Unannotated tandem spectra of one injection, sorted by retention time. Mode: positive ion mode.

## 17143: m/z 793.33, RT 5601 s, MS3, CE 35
          mz        Abund
=========================
    219.9172          320
    353.1770          257
    373.1631          180
    439.0150          203
    528.9592          999
    749.4836          318

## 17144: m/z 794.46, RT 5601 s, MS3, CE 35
          mz        Abund
=========================
    291.8292          679
    706.2883          999
    737.2319          633

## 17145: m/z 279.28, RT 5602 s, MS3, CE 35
          mz        Abund
=========================
     97.0049          342
    112.9723          546
    119.1776          435
    123.0146          396
    165.3078          632
    168.9942          428
    173.1382          303
    183.1686          999
    207.3204          472
    209.2584          345
    221.1077          734
    237.3587          684
    243.4870          975
    261.1952          873

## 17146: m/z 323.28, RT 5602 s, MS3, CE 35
          mz        Abund
=========================
    143.1205          446
    149.1237          681
    154.9675          160
    167.1310          440
    168.9908          380
    181.0751          193
    183.1118          164
    196.9434          192
    219.5052          225
    222.2108          475
    249.3206          221
    295.2578          216
    303.2831          179
    305.3109          999

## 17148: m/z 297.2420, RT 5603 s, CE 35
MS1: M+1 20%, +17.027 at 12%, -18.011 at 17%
          mz        Abund
=========================
    197.0931           43
    239.1567           87
    279.2258          999

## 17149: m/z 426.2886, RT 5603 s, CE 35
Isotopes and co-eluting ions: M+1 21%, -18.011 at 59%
          mz        Abund
=========================
    213.0815           75
    217.1864           54
    296.1825           57
    339.1680           56
    346.0222           43
    357.3723           51
    377.4068           44
    389.2202           74
    390.1418          260
    408.1168          999
    409.4632           58

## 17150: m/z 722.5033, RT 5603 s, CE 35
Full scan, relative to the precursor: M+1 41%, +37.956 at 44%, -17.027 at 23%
          mz        Abund
=========================
    221.0065           50
    235.0336           40
    265.2214           42
    317.2358           87
    335.2065           76
    397.3308          103
    617.3522           76
    661.4243           91
    690.7851           62
    701.5164           49
    705.3671          999

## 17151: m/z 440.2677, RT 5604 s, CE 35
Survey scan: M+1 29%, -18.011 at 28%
          mz        Abund
=========================
    128.8330          128
    146.0424          160
    228.9779          140
    245.0670          232
    259.1646          133
    277.2687          555
    295.2239          340
    328.4022          120
    353.4132          304
    367.1023          353
    390.1851          127
    422.3462          999
    423.2276          249
    425.3846          223

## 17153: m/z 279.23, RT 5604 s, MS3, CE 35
          mz        Abund
=========================
     96.9087          132
    109.0304          137
    147.1147          162
    151.0908          129
    167.1225          160
    169.0205          326
    181.1873          138
    183.1184          191
    196.9201          155
    203.0163          353
    221.2555          865
    237.4002          450
    243.0927          295
    261.3230          999

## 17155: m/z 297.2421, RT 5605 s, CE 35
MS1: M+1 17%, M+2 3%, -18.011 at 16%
          mz        Abund
=========================
    213.2687           43
    261.0837           58
    279.2216          999

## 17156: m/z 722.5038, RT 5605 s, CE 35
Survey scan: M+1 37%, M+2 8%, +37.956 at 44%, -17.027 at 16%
          mz        Abund
=========================
    335.2287          111
    441.4570           45
    661.0859           71
    680.2934           68
    705.2772          999

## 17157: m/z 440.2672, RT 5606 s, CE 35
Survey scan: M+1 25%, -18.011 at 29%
          mz        Abund
=========================
    135.1240          569
    165.1510          305
    180.8501          619
    223.9359          632
    231.1219          249
    237.2526          645
    280.1146          518
    339.1101          209
    347.9140          298
    375.1065          432
    380.0041          598
    394.1912          531
    401.9908          903
    422.1596          999

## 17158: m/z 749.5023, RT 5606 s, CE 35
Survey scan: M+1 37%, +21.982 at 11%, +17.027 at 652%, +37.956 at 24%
          mz        Abund
=========================
    261.9156          490
    269.9278          210
    387.3163          302
    543.5313          543
    602.5004          999
    623.5297          260
    730.9551          820

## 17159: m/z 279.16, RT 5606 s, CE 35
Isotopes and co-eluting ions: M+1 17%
          mz        Abund
=========================
    149.0327           87
    203.2225           52
    204.8394          999
    221.1554          113
    261.1805          245

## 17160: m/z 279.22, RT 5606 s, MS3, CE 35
          mz        Abund
=========================
     94.9769          223
    109.1732          177
    122.9031          307
    137.1135          347
    155.1092          469
    169.0000          585
    183.0195          651
    203.0683          690
    209.2148          176
    221.1385          587
    235.1220          723
    237.4044          679
    243.2637          700
    261.1033          999

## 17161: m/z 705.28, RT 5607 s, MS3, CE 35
          mz        Abund
=========================
    235.2911          999
    246.9146          274
    299.3070          335
    315.7970          232
    316.9171          299
    379.0419          273
    466.9033          151
    511.2177          562
    556.3449          584

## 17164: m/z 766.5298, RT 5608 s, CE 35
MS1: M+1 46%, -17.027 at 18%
          mz        Abund
=========================
    291.2978           55
    335.0122           58
    749.3686          999

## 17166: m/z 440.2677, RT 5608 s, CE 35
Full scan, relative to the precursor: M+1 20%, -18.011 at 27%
          mz        Abund
=========================
    188.9072          220
    205.1556          140
    226.1582          164
    277.1474          178
    295.1589          222
    311.3687          155
    339.3118          179
    353.0891          235
    387.0413          310
    392.4820          149
    396.3896          164
    398.7647          180
    404.7106          396
    422.2069          999

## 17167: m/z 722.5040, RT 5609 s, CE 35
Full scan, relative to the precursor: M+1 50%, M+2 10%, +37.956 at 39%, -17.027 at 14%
          mz        Abund
=========================
    291.0154          170
    336.2075           51
    424.8311           82
    537.4069          144
    589.3928           55
    618.3130           84
    674.2728           42
    687.3521          127
    705.3420          980
    706.4117          999

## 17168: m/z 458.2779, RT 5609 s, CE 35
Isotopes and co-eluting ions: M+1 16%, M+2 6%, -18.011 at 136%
          mz        Abund
=========================
    187.8569           69
    202.0123          111
    331.3830           82
    353.0932          183
    379.2082          137
    399.4521          104
    409.2568          228
    412.3191           43
    413.2289          165
    439.7280          999
    440.4025          504
    441.3883          290

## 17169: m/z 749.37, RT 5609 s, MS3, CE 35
          mz        Abund
=========================
    211.1716          550
    261.2633          453
    265.2180          260
    309.2504          312
    317.5930          999
    335.1978          260
    396.9114          737
    705.8911          560

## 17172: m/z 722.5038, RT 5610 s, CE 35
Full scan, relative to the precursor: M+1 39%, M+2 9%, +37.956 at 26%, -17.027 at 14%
          mz        Abund
=========================
    291.2398           69
    309.1630           89
    411.0185           42
    579.4409           49
    580.1755           79
    705.2734          999
    706.4317          767

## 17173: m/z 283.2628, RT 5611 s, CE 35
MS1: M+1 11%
          mz        Abund
=========================
     92.9870           42
     95.1240           45
    108.9608           40
    121.0306           44
    135.0967           89
    165.0733          171
    223.2157           70
    225.2621          190
    227.1273           99
    247.3094          466
    265.2924          999

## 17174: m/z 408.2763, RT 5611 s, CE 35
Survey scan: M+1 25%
          mz        Abund
=========================
    121.0494          101
    155.1545          196
    172.9905          140
    265.0557          121
    286.7651          150
    290.2675          151
    301.9451          182
    319.1442          239
    342.8842          134
    344.2701          131
    355.2641          101
    358.8988          378
    367.2743          358
    390.1585          999

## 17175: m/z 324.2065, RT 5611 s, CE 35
          mz        Abund
=========================
    268.1346          999

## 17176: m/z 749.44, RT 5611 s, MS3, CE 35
          mz        Abund
=========================
    247.3772          200
    289.2168          259
    291.1777          525
    309.1396          558
    335.0960          382
    353.0678          173
    378.6385          221
    441.3666          414
    529.4662          469
    598.6537          190
    661.3974          701
    705.3954          999
    730.7170          300
    731.3993          337

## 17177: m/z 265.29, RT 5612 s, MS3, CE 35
          mz        Abund
=========================
     79.0624          170
     95.0370           63
    135.1066          254
    149.2322          123
    166.9166          176
    180.9233          101
    184.9705          218
    191.3568          201
    203.1244          380
    207.0573          396
    223.6143          306
    247.2402          999
    250.7550          373

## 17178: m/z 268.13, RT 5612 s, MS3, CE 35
          mz        Abund
=========================
    212.0693          999
    252.1058           45

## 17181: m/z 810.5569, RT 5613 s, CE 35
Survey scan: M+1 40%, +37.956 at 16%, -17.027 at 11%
          mz        Abund
=========================
    278.9026           42
    335.1888           83
    353.1820           48
    705.5344           47
    775.2830           58
    793.2388          999

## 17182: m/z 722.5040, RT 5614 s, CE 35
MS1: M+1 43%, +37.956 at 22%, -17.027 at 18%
          mz        Abund
=========================
    291.1918          197
    309.0014           48
    396.8465           41
    598.9727           54
    617.4714          138
    633.3588           50
    653.3246           44
    705.2322          999
    706.3766          651

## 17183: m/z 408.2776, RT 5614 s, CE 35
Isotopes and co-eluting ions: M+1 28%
          mz        Abund
=========================
    135.0321          235
    157.1827           58
    175.0910          275
    183.1035           65
    242.2716           49
    291.0409          203
    323.1189          107
    342.8983           48
    359.1389          462
    362.2935          194
    372.7760          145
    377.2906          149
    390.0980          999
    390.9371           99

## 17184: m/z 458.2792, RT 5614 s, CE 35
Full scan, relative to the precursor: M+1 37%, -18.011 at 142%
          mz        Abund
=========================
    136.1100          548
    159.2001          228
    164.8238          566
    204.1746          522
    366.0101          118
    375.2262          261
    385.2219          181
    387.9778          188
    405.0634          975
    411.4333          327
    412.2987          704
    440.0685          999

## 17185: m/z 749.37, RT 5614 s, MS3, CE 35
          mz        Abund
=========================
    290.9967          999
    485.4202          673
    623.3313          881
    661.7590          813
    705.3438          599

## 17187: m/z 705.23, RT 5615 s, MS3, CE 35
          mz        Abund
=========================
    256.6879          301
    319.3736          254
    513.5251          116
    617.1260          999

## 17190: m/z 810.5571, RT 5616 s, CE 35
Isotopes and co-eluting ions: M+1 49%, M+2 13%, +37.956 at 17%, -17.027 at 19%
          mz        Abund
=========================
    397.1989           41
    511.1080           79
    687.7243           59
    781.6481           41
    793.3157          999

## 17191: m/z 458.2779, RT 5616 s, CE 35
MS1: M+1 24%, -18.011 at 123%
          mz        Abund
=========================
    200.9143          116
    208.1274          100
    225.0513          115
    272.9480          184
    283.3232          208
    337.2867          194
    378.2913          206
    382.0634          173
    386.8102          255
    424.0296          107
    427.3554          198
    439.8864          999
    441.3952          361
    449.9756          305

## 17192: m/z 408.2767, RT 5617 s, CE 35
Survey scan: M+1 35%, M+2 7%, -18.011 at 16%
          mz        Abund
=========================
    121.0689          206
    156.9672          228
    187.1207          197
    247.1716          151
    248.8589          295
    285.2996          225
    297.3104          154
    323.3885          175
    341.3946          395
    342.2997          301
    358.3304          599
    359.1341          527
    373.2162          402
    390.3806          999

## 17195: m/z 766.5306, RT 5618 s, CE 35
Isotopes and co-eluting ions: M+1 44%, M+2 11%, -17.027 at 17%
          mz        Abund
=========================
    265.1482           44
    291.2270           54
    299.8787           80
    424.0568           59
    556.2056           51
    706.2834           54
    749.8002          283
    750.5060          999

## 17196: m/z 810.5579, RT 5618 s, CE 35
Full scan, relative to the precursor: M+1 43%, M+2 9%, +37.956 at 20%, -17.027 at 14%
          mz        Abund
=========================
    291.1811           60
    395.2029           44
    557.3328           63
    705.5772           91
    749.5463           53
    793.3652          999

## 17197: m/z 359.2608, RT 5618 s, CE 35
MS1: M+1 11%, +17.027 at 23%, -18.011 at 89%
          mz        Abund
=========================
    251.3075          305
    265.1588           61
    341.2344          999

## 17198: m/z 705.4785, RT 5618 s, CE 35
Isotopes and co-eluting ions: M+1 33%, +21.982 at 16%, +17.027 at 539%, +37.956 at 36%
          mz        Abund
=========================
    289.1541          370
    434.0294          999

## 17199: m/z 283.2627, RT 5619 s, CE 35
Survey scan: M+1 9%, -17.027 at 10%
          mz        Abund
=========================
     94.9352          115
    101.0287          143
    108.8502          195
    121.0212           74
    123.1254           51
    135.0032           85
    149.1273          150
    153.0035          105
    165.0289          116
    177.0140          154
    197.0549          113
    224.9552          210
    247.3024          804
    265.2537          999

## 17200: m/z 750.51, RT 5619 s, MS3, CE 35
          mz        Abund
=========================
    265.3076          999
    299.3342          786
    353.0085          653

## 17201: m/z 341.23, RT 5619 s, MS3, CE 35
          mz        Abund
=========================
    132.8925          420
    149.1263          271
    158.9821          116
    161.0933           62
    165.1326           98
    173.2620          162
    233.1638          302
    245.1526          210
    251.4191          131
    257.1755           45
    259.6250          200
    323.3925          999

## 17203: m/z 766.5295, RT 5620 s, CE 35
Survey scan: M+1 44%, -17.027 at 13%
          mz        Abund
=========================
    291.6894           67
    309.7096           46
    335.0450           68
    424.1365           66
    556.2896           57
    750.3969          999

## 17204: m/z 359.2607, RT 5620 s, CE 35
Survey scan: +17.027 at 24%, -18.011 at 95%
          mz        Abund
=========================
    247.0804           68
    251.2243          343
    265.1512          110
    341.2594          999

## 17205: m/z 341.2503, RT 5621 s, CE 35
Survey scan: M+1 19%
          mz        Abund
=========================
    121.0596          101
    135.0848           47
    143.0322           94
    151.0794           48
    172.9617          133
    211.1189           44
    217.0569           67
    323.2603          999
    324.3232           41

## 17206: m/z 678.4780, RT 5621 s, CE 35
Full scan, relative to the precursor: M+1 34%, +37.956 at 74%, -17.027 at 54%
          mz        Abund
=========================
    190.1977           41
    335.1819          125
    421.3741           41
    555.4354           47
    573.4143           46
    640.8795           45
    661.2797          999

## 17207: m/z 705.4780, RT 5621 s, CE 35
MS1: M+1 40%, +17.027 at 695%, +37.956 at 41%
          mz        Abund
=========================
    234.9402          432
    263.0163          712
    291.2069          875
    335.2589          329
    378.3285          237
    379.1060          292
    463.3265          999
    491.4008          182
    549.2714          318
    579.5267          452
    615.0778          470
    671.9827          267
    686.0567          263
    687.3259          795

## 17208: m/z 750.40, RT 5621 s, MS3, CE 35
          mz        Abund
=========================
    362.3296          999
    363.1467          450

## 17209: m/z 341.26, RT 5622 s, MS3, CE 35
          mz        Abund
=========================
    121.1045          146
    145.1601          194
    149.0663          534
    152.8526           78
    165.0986          234
    187.2833          142
    189.1220          212
    190.9798          108
    201.2323          172
    205.1513          154
    229.1821           89
    233.3419          999
    247.2090          102
    323.4083          741

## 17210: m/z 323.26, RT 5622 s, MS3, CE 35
          mz        Abund
=========================
    144.8623           71
    163.3728          196
    168.8951          134
    182.7847           79
    197.2182          163
    205.0415           62
    211.0544           83
    247.5094           92
    259.3572           44
    265.1630           44
    266.7743          107
    279.2314          156
    303.4580           79
    305.1360          999

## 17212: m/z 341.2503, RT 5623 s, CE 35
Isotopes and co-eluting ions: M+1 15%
          mz        Abund
=========================
    117.0737           61
    118.9784           53
    120.9483          131
    131.0992           77
    142.8916           67
    159.0855           55
    168.9667           68
    173.0993          110
    192.8992           66
    245.3055           78
    295.3148           64
    303.3552           56
    305.1861           88
    323.3430          999

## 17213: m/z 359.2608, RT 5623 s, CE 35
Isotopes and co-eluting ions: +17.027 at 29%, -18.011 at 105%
          mz        Abund
=========================
    233.0169           47
    247.2085           47
    251.2003          191
    265.2273          246
    323.2845           94
    341.2193          999
    342.2092           42

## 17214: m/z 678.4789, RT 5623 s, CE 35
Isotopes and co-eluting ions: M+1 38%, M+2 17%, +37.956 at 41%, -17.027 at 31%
          mz        Abund
=========================
    209.2184           41
    291.2312          160
    308.8822           92
    573.4229           56
    661.2128          999
    661.8487           42

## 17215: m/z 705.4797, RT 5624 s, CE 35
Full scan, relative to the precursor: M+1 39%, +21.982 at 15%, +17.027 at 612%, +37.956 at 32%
          mz        Abund
=========================
    265.1821          999
    334.8529          377
    371.0814          287
    371.9143          271
    391.7144          270
    397.3390          379
    529.1821          287
    536.9957          973
    549.2545          452
    558.5274          417
    579.5300          340
    617.4532          941
    662.9917          352
    687.0876          876

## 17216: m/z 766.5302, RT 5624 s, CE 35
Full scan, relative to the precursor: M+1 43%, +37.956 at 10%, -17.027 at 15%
          mz        Abund
=========================
    237.1327          180
    300.3618          184
    336.9344          180
    399.2884          213
    595.3568          157
    617.4552          132
    691.6261          215
    707.3431          326
    751.2997          999

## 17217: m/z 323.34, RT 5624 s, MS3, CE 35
          mz        Abund
=========================
    125.0296          116
    134.9322          194
    143.1222          160
    152.9302          117
    155.1756          114
    169.0110          241
    183.0687          312
    185.2654          100
    197.2125          110
    205.1689          195
    245.2941          180
    247.2537          104
    295.4294          207
    305.3877          999

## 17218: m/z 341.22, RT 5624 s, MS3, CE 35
          mz        Abund
=========================
     97.2692          147
    107.0653          125
    110.8022          203
    121.0641           63
    123.0760           58
    135.0512          166
    158.8050          270
    177.1434          195
    187.0526          126
    233.2274          495
    239.2473           59
    247.0146           71
    251.2307          999
    302.6878          265

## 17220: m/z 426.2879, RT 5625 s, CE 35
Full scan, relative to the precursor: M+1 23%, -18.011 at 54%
          mz        Abund
=========================
    177.1958          288
    183.0986          687
    245.1539          130
    308.2476          118
    323.7053          239
    333.9184          292
    339.2123          279
    343.3456          119
    362.8817          254
    373.2598          154
    380.1736           93
    391.2732          999
    407.4102          312
    408.1799          852

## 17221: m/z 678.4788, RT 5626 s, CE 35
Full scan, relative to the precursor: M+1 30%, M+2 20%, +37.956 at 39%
          mz        Abund
=========================
    291.2872           90
    334.9186           52
    535.5330           53
    573.3908           69
    661.2939          999

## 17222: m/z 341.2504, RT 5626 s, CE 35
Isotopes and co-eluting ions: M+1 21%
          mz        Abund
=========================
    168.9836           61
    172.9667           85
    247.2702           99
    305.3299           58
    323.2991          999

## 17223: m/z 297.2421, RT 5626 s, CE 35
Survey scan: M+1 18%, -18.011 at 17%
          mz        Abund
=========================
     94.9495          160
    137.1318           86
    154.1466           44
    155.0159          786
    239.0802           58
    263.1973          105
    281.1541          999
    283.0975          119

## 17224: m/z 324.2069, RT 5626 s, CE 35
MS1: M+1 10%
          mz        Abund
=========================
    212.1380           40
    268.2104          999

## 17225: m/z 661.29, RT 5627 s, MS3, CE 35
          mz        Abund
=========================
    252.7560          366
    291.5989          137
    299.3456          129
    335.2548          881
    342.9786          440
    353.1193          203
    411.6022           90
    422.8289          313
    434.0956          999
    510.8674          481
    535.1102          288
    617.8171          280

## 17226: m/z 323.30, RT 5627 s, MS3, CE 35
          mz        Abund
=========================
    135.0831          145
    155.0785          246
    159.0764          110
    162.9727          211
    165.1657           95
    169.1157          999
    183.1250          168
    245.0211          110
    247.3195          326
    269.1249          176
    287.3748          122
    291.2221          103
    295.6917          143
    305.3442          303

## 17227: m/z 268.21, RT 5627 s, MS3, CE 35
          mz        Abund
=========================
    212.0168          999

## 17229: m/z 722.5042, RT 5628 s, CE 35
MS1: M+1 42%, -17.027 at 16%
          mz        Abund
=========================
    299.1313           44
    335.1363           71
    379.2269           49
    705.3004          999

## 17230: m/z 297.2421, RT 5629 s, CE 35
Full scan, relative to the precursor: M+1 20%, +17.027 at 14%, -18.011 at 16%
          mz        Abund
=========================
    239.2314          152
    261.1613           50
    279.1469          999

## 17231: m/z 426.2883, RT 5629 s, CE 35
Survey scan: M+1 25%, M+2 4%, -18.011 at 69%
          mz        Abund
=========================
    147.0507          181
    159.0415           77
    185.0420          124
    290.2548          146
    320.0954           72
    327.9129          103
    329.3130           84
    336.3068          187
    339.2297          154
    343.9304           96
    396.3293           76
    398.2137          154
    406.9381           86
    408.1334          999

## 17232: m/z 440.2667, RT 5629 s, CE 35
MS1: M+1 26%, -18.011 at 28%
          mz        Abund
=========================
    187.1649          390
    189.0991          412
    245.2260          499
    281.2358          999
    339.4093          479
    351.3104          443
    353.3625          484
    357.0030          399
    373.3206          687
    391.4341          692
    394.0533          598
    403.8851          634
    404.9372          389
    421.8519          890

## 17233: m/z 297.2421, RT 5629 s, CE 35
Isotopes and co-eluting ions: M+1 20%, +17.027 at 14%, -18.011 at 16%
          mz        Abund
=========================
     94.9201          191
    155.0141          999
    169.0260           64
    211.1058           57
    238.1675           47
    253.1272          110
    257.2568          105
    257.8945           69
    263.0575          119
    281.2522          703

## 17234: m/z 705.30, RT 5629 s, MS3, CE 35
          mz        Abund
=========================
    211.1758          265
    220.6705          430
    255.2194          229
    265.2100          464
    291.3830          706
    323.0706          607
    333.1934          259
    335.1292          999
    343.3785          320
    353.1335          342
    423.4618          187
    617.2276          905
    661.4182          736
    687.2132          225

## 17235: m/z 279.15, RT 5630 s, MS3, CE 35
          mz        Abund
=========================
     97.0824          103
    108.9413           85
    135.0488          201
    136.8821          115
    149.1295          138
    159.3950          101
    169.0548          291
    183.1338          489
    219.3649          201
    221.2695          862
    233.1241          133
    237.1282          389
    243.4467          298
    261.2392          999

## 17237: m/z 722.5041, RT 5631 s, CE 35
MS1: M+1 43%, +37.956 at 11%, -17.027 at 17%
          mz        Abund
=========================
    291.1442           48
    335.1254           53
    579.3018           55
    617.4944           55
    661.2979           58
    705.3616          999

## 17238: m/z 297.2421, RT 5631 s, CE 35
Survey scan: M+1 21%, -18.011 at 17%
          mz        Abund
=========================
    197.1258           57
    239.1661          118
    279.1816          999

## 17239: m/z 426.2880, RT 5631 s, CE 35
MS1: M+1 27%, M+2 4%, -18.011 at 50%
          mz        Abund
=========================
    138.9056          662
    169.1367          173
    262.9771          364
    281.1924          176
    282.8517          458
    326.7080          687
    345.9575          312
    356.9420          286
    377.2180          633
    390.3216          371
    391.2044          197
    395.4326          276
    408.0808          999
    408.7399          399

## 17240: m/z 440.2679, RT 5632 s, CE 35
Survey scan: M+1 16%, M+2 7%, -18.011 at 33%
          mz        Abund
=========================
    146.9562          125
    156.9178          110
    282.8330          120
    294.7926          133
    352.3599          232
    353.2744          118
    373.0901          134
    386.8521          299
    393.7546          180
    396.2597          110
    402.0989          155
    409.1242          109
    421.1705          192
    422.3175          999

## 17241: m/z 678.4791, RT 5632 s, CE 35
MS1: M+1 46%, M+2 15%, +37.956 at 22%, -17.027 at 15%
          mz        Abund
=========================
    291.3283           58
    292.2552           96
    315.3346           49
    334.8398           71
    335.8996           63
    536.0359           57
    574.2809           69
    635.9964           48
    645.0034           43
    661.1204          389
    661.8604          246
    662.4642          999

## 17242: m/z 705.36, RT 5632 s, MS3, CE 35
          mz        Abund
=========================
    217.0468          277
    247.2310          367
    265.1860          618
    291.3030          749
    317.3289          671
    334.0177          408
    379.4065          256
    393.4306          444
    441.3431          552
    491.3724          476
    573.3788          716
    579.2882          999
    617.2409          521
    661.2237          541

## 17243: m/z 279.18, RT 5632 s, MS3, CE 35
          mz        Abund
=========================
     96.7171          220
    109.0990          245
    135.2250          171
    137.3398          247
    162.8682          240
    166.9923          110
    183.2174          402
    197.1579          329
    203.2843          487
    221.2473          771
    235.2765          143
    237.0246          371
    243.1574          315
    261.1756          999

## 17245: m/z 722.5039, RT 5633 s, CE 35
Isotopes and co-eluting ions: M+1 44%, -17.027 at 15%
          mz        Abund
=========================
    291.1954           58
    335.2654           53
    661.4091           42
    704.8338           91
    705.4352          999

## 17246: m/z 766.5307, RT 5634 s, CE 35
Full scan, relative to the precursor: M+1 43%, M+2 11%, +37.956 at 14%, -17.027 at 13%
          mz        Abund
=========================
    291.2752           53
    353.0349           66
    705.4811           63
    749.3441          999

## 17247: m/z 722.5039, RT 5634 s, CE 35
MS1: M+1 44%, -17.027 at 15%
          mz        Abund
=========================
    291.3217           42
    333.1367           69
    335.2042           41
    661.4328           77
    705.2715          897
    706.3809          999

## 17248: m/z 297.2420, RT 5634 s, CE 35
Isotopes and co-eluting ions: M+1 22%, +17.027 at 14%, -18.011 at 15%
          mz        Abund
=========================
    152.9931           43
    196.9905           67
    239.3012           72
    279.2643          999

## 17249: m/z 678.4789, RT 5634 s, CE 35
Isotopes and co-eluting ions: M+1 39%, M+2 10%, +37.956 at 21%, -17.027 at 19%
          mz        Abund
=========================
    235.1857           55
    292.2517           43
    336.0256           47
    555.1762           55
    661.0992          210
    662.3651          999

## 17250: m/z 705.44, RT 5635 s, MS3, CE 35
          mz        Abund
=========================
    255.0716          123
    265.2657          165
    291.1898          999
    299.2130          220
    315.1432          246
    317.2482          109
    335.0702          210
    343.4499          173
    410.7843          437
    441.4091          426
    579.1935          837
    617.1970          255
    661.3342          511
    687.1323          401

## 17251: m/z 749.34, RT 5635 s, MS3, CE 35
          mz        Abund
=========================
    316.8353          387
    446.8293          999

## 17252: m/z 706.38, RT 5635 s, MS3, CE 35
          mz        Abund
=========================
    211.2594          171
    221.3248          134
    280.1700          461
    292.5475          999
    333.1065          292
    335.0428          722
    336.2720          307
    378.9973          654
    485.3911          318
    486.6036          319
    662.2510          803

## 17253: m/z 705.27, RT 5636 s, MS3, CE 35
          mz        Abund
=========================
    247.3616          528
    279.1746          285
    298.7028          999
    455.7548          938
    660.9401          335

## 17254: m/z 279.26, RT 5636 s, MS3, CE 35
          mz        Abund
=========================
     95.0973          145
     97.0506          138
    109.1277          287
    175.2750          130
    182.3614          154
    183.0370          348
    187.4223          146
    197.1441          130
    203.1360          555
    221.1798          999
    223.3341          199
    237.2823          320
    243.3381          154
    261.3427          669

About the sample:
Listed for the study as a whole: food metagenome, blank sample
Acquired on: LTQ-FT (Thermo Fisher Scientific)
Sample: organism: food metagenome; food: Liquid milk
Study: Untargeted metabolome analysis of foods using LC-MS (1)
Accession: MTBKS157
